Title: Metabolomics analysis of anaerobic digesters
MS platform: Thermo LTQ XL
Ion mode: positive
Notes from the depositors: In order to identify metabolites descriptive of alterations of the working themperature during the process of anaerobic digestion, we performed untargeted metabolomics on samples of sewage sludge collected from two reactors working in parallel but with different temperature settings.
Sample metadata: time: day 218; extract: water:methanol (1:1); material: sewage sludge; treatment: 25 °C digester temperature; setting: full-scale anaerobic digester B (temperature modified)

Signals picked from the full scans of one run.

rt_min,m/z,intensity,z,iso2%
3.86,284.099,1.8e4,-,-
3.86,268.098,1.2e4,-,-
3.86,286.120,9.0e3,-,-
3.87,59.060,2.2e5,-,-
3.87,177.032,3.0e4,-,-
3.87,267.072,8.9e3,-,-
3.89,60.044,2.7e5,-,-
3.89,139.050,1.1e4,-,-
3.90,96.921,9.6e3,-,-
3.92,88.075,3.0e5,-,-
3.92,711.070,8.0e3,-,-
3.93,60.044,3.8e5,-,-
3.93,73.039,8.6e3,-,-
3.93,547.402,8.6e3,-,-
3.93,356.156,7.6e3,-,-
3.95,151.096,1.6e4,-,-
3.95,270.085,9.6e3,-,-
3.96,74.096,4.0e4,-,-
3.98,137.050,1.6e4,-,-
3.99,126.066,5.2e4,-,-
4.01,59.060,2.6e5,-,-
4.01,244.190,4.0e4,1,-
4.03,226.180,1.1e4,-,-
4.04,88.075,3.1e5,-,-
4.04,374.034,1.2e4,-,-
4.06,136.061,1.9e5,-,-
4.07,274.267,1.3e4,-,-
4.09,137.042,1.0e4,-,-
4.10,59.060,2.6e5,-,-
4.10,242.113,4.3e4,1,-
4.10,105.042,1.4e4,-,-
4.10,482.404,1.2e4,-,-
4.12,286.107,1.1e4,-,-
4.13,136.061,1.3e5,-,-
4.13,274.280,1.6e4,-,-
4.15,59.060,2.4e5,-,-
4.18,388.254,1.8e4,1,-
4.18,328.321,1.2e4,-,-
4.19,101.071,6.1e4,-,-
4.19,123.092,1.7e4,-,-
4.19,124.087,9.1e3,-,-
4.21,164.110,1.9e5,-,-
4.21,105.042,1.1e4,-,-
4.21,300.289,9.8e3,-,-
4.21,356.352,7.6e3,-,-
4.23,230.175,9.2e3,-,-
4.26,60.044,3.9e5,-,-
4.26,88.075,3.2e5,1,-
4.26,307.044,1.1e5,-,-
4.26,142.016,4.2e4,-,-
4.26,424.363,8.1e3,-,-
4.26,283.026,8.0e3,-,-
4.27,266.088,1.5e4,-,-
4.29,268.097,1.3e4,-,-
4.29,165.113,1.1e4,-,-
4.32,59.060,2.9e5,-,-
4.32,81.044,9.0e3,-,-
4.32,193.143,7.8e3,-,-
4.33,60.044,3.6e5,-,-
4.33,287.117,6.7e4,-,-
4.35,60.044,3.0e5,-,-
4.36,168.933,8.2e3,-,-
4.38,59.060,2.9e5,-,-
4.39,69.044,1.3e5,-,-
4.39,118.086,1.6e4,-,-
4.39,182.948,1.3e4,-,-
4.41,164.110,1.4e5,-,-
4.43,137.043,1.4e4,-,-
4.44,64.015,4.3e5,-,-
4.44,114.091,1.4e4,-,-
4.47,80.993,1.1e4,-,-
4.47,300.053,1.1e4,-,-
4.49,60.044,3.8e5,1,-
4.49,74.096,4.8e4,-,-
4.49,286.105,8.7e3,-,-
4.50,141.065,7.7e3,-,-
4.55,88.075,3.3e5,-,-
4.55,268.097,1.9e4,-,-
4.55,129.065,1.9e4,-,-
4.55,274.267,1.4e4,-,-
4.55,286.122,1.1e4,-,-
4.55,213.054,9.0e3,-,-
4.55,166.106,7.6e3,-,-
4.56,60.044,3.2e5,1,-
4.56,164.110,2.0e5,-,-
4.58,287.117,7.9e4,-,-
4.58,166.072,1.7e4,-,-
4.60,259.107,1.2e4,-,-
4.61,59.060,3.1e5,-,-
4.63,274.280,1.5e4,-,-
4.63,279.159,1.1e4,-,-
4.66,159.043,8.3e4,-,-
4.66,370.295,3.2e4,-,-
4.66,199.038,8.8e3,-,-
4.67,64.015,4.2e5,-,-
4.67,274.267,1.5e4,-,-
4.67,394.352,1.0e4,-,-
4.69,74.096,4.5e4,-,-
4.72,60.044,3.3e5,-,-
4.72,207.159,1.0e4,-,-
4.72,415.324,1.0e4,-,-
4.73,64.015,3.8e5,1,-
4.73,263.009,1.2e4,-,-
4.75,69.044,1.4e5,1,-
4.75,113.045,9.8e3,-,-
4.76,105.042,1.8e4,-,-
4.76,111.066,1.5e4,-,-
4.76,96.921,1.3e4,-,-
4.76,452.393,9.7e3,-,-
4.76,173.128,7.5e3,-,-
4.76,172.152,7.5e3,-,-
4.78,60.044,3.7e5,-,-
4.78,88.075,3.0e5,-,-
4.78,414.321,3.0e4,-,-
4.78,163.017,1.3e4,-,-
4.80,371.298,9.7e3,-,-
4.80,289.113,8.8e3,-,-
4.80,141.032,8.2e3,-,-
4.81,152.056,2.3e4,-,-
4.81,168.933,1.1e4,-,-
4.81,166.974,1.0e4,-,-
4.83,268.097,1.1e4,-,-
4.83,325.072,8.4e3,-,-
4.86,88.075,3.2e5,-,-
4.86,123.092,1.3e4,-,-
4.86,129.066,1.2e4,-,-
4.86,516.246,8.1e3,-,-
4.87,60.044,3.6e5,1,-
4.87,210.079,8.3e3,-,-
4.87,284.221,7.7e3,-,-
4.87,141.066,7.6e3,-,-
4.89,274.279,2.1e4,-,-
4.89,161.092,1.8e4,-,-
4.89,286.120,1.4e4,-,-
4.90,64.015,4.3e5,-,-
4.90,171.149,5.5e4,-,-
4.90,397.294,9.0e3,-,-
4.92,59.060,3.2e5,-,-
4.92,515.242,2.7e4,-,-
4.92,162.946,1.7e4,-,-
4.92,114.091,1.2e4,-,-
4.92,468.388,8.2e3,-,-
4.93,130.159,2.2e4,-,-
4.93,272.258,1.5e4,-,-
4.93,307.036,1.1e4,-,-
4.93,251.077,9.9e3,-,-
4.95,175.107,1.5e4,-,-
4.95,391.284,8.7e3,-,-
4.95,131.081,8.7e3,-,-
4.96,459.351,1.4e4,-,-
4.96,286.106,1.3e4,-,-
4.96,143.081,1.2e4,-,-
4.96,259.107,9.3e3,-,-
4.96,99.055,7.8e3,-,-
4.98,137.045,4.0e5,-,-
4.98,287.117,9.4e4,-,-
4.98,269.080,4.3e4,-,-
4.99,164.110,2.9e5,1,-
4.99,152.056,7.5e4,-,-
4.99,124.087,9.9e3,-,-
4.99,267.172,7.5e3,-,-
5.03,276.280,1.5e4,-,-
5.03,286.121,1.1e4,-,-
5.03,112.048,8.3e3,-,-
5.04,59.060,3.4e5,1,-
5.04,177.032,3.6e4,-,-
5.04,182.948,1.7e4,-,-
5.04,145.097,7.8e3,-,-
5.06,286.108,1.6e4,-,-
5.06,64.015,7.8e3,-,-
5.07,105.042,1.5e4,-,-
5.07,179.972,1.3e4,-,-
5.07,141.066,8.1e3,-,-
5.09,60.044,3.8e5,-,-
5.09,69.044,1.7e5,-,-
5.12,164.110,3.2e5,-,-
5.12,274.280,2.0e4,-,-
5.12,103.955,8.8e3,-,-
5.12,274.259,8.8e3,-,-
5.13,302.305,1.9e4,1,-
5.13,286.120,1.4e4,-,-
5.13,218.092,8.3e3,-,-
5.15,350.326,9.6e3,-,-
5.16,105.042,2.2e4,-,-
5.19,432.280,1.5e4,-,-
5.19,166.974,1.1e4,-,-
5.21,60.044,3.6e5,-,-
5.21,69.044,1.6e5,-,-
5.21,120.966,9.4e3,-,-
5.21,113.070,8.8e3,-,-
5.21,82.052,8.0e3,-,-
5.22,152.056,4.1e5,-,-
5.22,113.047,1.1e4,-,-
5.22,141.065,8.5e3,-,-
5.24,146.980,6.5e4,-,-
5.24,112.895,1.5e4,-,-
5.24,104.992,1.4e4,-,-
5.24,496.178,9.5e3,-,-
5.24,300.965,9.2e3,-,-
5.24,325.072,8.7e3,-,-
